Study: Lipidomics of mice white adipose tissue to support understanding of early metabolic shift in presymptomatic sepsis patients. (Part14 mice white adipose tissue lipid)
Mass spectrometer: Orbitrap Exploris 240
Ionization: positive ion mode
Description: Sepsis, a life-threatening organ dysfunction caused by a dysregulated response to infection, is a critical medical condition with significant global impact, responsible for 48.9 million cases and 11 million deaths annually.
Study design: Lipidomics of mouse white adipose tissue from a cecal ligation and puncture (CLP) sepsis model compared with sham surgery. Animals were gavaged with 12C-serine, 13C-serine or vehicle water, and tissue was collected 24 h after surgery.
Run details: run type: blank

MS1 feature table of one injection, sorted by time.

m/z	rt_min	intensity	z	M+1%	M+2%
789.078	18.83	5.4e4	-	-	-
601.472	18.83	5.3e4	-	-	-
1014.252	18.84	9.7e4	-	-	-
838.612	18.84	6.3e4	-	-	-
1101.816	18.84	6.0e4	-	-	-
585.443	18.85	8.5e4	-	-	-
732.446	18.85	6.7e4	-	-	-
403.353	18.85	6.7e4	-	-	-
780.572	18.85	6.6e4	-	-	-
731.037	18.85	6.5e4	-	-	-
744.653	18.85	5.2e4	-	-	-
716.520	18.87	1.2e5	-	-	-
927.189	18.87	1.1e5	-	-	-
682.514	18.87	6.4e4	-	-	-
815.599	18.87	6.3e4	-	-	-
453.344	18.87	5.9e4	-	-	-
757.648	18.87	5.3e4	-	-	-
740.880	18.87	4.9e4	-	-	-
402.270	18.87	4.8e4	-	-	-
549.507	18.88	1.1e5	-	-	-
743.680	18.88	5.6e4	-	-	-
245.128	18.88	5.0e4	-	-	-
750.557	18.89	1.5e5	-	-	-
894.999	18.89	9.6e4	-	-	-
672.491	18.89	7.9e4	-	-	-
1159.356	18.89	7.6e4	-	-	-
1072.791	18.89	5.8e4	-	-	-
365.105	18.89	5.2e4	-	-	-
738.044	18.89	5.2e4	-	-	-
972.390	18.89	5.2e4	-	-	-
830.611	18.90	6.6e4	-	-	-
820.603	18.90	5.5e4	-	-	-
779.580	18.91	9.2e4	-	-	-
835.617	18.91	8.1e4	-	-	-
691.506	18.91	8.0e4	-	-	-
656.494	18.91	6.2e4	-	-	-
741.042	18.91	5.5e4	-	-	-
776.573	18.92	1.2e5	-	-	-
436.400	18.92	7.6e4	-	-	-
875.986	18.92	7.2e4	-	-	-
